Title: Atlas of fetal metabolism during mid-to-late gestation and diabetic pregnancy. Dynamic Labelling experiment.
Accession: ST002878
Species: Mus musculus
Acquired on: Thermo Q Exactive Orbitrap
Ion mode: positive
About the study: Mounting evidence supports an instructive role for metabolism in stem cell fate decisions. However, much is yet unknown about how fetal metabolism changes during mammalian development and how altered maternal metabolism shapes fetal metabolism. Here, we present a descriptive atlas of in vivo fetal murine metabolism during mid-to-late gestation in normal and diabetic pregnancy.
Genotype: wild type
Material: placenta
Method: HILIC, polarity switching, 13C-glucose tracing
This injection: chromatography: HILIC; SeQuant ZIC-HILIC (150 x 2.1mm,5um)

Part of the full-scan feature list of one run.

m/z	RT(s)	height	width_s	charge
212.115	597	9.3e3	37	-
290.268	597	9.1e3	365	-
191.053	597	7.8e3	129	-
212.061	597	7.4e3	74	-
258.279	597	6.5e3	111	-
156.138	597	5.1e3	251	-
284.869	600	4.1e4	20	-
204.913	600	4.1e4	16	-
355.018	600	3.1e4	17	-
130.086	600	2.4e4	30	-
180.894	600	2.3e4	27	-
306.851	600	2.2e4	10	-
263.087	600	2.2e4	13	-
245.076	600	1.7e4	17	-
112.108	600	1.5e4	44	-
386.230	600	1.5e4	10	-
284.878	600	1.4e4	27	-
270.884	600	1.1e4	23	-
220.887	600	8.4e3	20	-
130.123	600	8.4e3	43	-
227.115	603	2.0e4	17	-
180.904	607	1.2e4	41	-
249.071	607	1.1e4	13	-
207.972	607	1.0e4	34	-
185.990	607	9.2e3	68	-
142.948	610	5.8e4	41	-
186.912	610	5.2e4	38	-
226.904	610	3.2e4	38	-
220.925	610	1.4e4	175	-
266.896	610	1.3e4	34	-
242.907	610	9.7e3	41	-
124.938	610	8.2e3	38	-
284.888	610	6.8e3	31	-
262.906	610	6.1e3	27	-
380.873	610	5.9e3	31	-
306.870	610	4.9e3	31	-
247.964	610	4.1e3	31	-
274.909	613	3.4e4	38	-
338.029	613	2.1e4	17	-
250.891	613	1.2e4	41	-
242.878	613	7.8e3	31	-
354.035	613	7.5e3	321	-
332.868	613	6.4e3	31	-
160.901	613	6.0e3	122	-
362.022	613	5.0e3	31	-
264.889	613	5.0e3	31	-
356.855	613	4.6e3	28	-
114.128	613	4.4e3	165	-
374.902	613	4.1e3	28	-
130.032	613	3.9e3	21	-
316.187	613	3.6e3	65	-
204.922	617	6.4e3	31	-
627.199	617	6.3e3	14	-
282.870	617	3.9e3	14	-
376.017	617	3.8e3	28	-
206.067	617	3.5e3	165	-
169.097	617	3.3e3	21	-
628.065	621	4.5e4	14	-
445.163	621	3.7e4	27	1
650.046	621	3.2e4	17	1
612.103	621	2.4e4	14	-
609.092	621	1.8e4	14	-
672.028	621	1.6e4	14	-
634.085	621	9.6e3	14	-
160.967	621	7.7e3	48	-
234.089	621	7.7e3	34	-
112.117	621	6.2e3	139	-
461.138	621	5.4e3	24	-
206.055	621	4.5e3	34	-
256.058	621	4.1e3	31	-
180.964	621	3.7e3	31	-
99.044	621	3.3e3	75	-
78.956	621	2.6e3	17	-
466.012	624	4.3e4	17	-
188.115	624	3.4e4	17	-
487.994	624	2.9e4	17	-
152.056	624	1.9e4	17	-
112.116	624	1.8e4	108	-
509.976	624	1.4e4	17	-
212.067	624	4.4e3	28	-
101.071	624	3.9e3	38	-
151.086	624	3.3e3	34	-
177.127	624	3.2e3	28	-
179.106	624	3.2e3	31	-
139.086	624	2.7e3	21	-
204.123	627	7.9e4	21	-
506.956	627	4.0e4	17	-
95.086	627	3.7e4	320	-
502.001	627	3.2e4	14	-
528.938	627	2.7e4	17	-
102.128	627	2.4e4	28	-
550.920	627	1.9e4	14	-
126.022	627	1.8e4	17	-
206.129	627	9.3e3	14	-
198.123	627	6.6e3	31	-
232.040	627	5.4e3	54	-
246.921	627	5.2e3	31	-
166.086	627	4.0e3	48	-
332.184	627	3.6e3	31	-
250.999	627	3.3e3	31	-
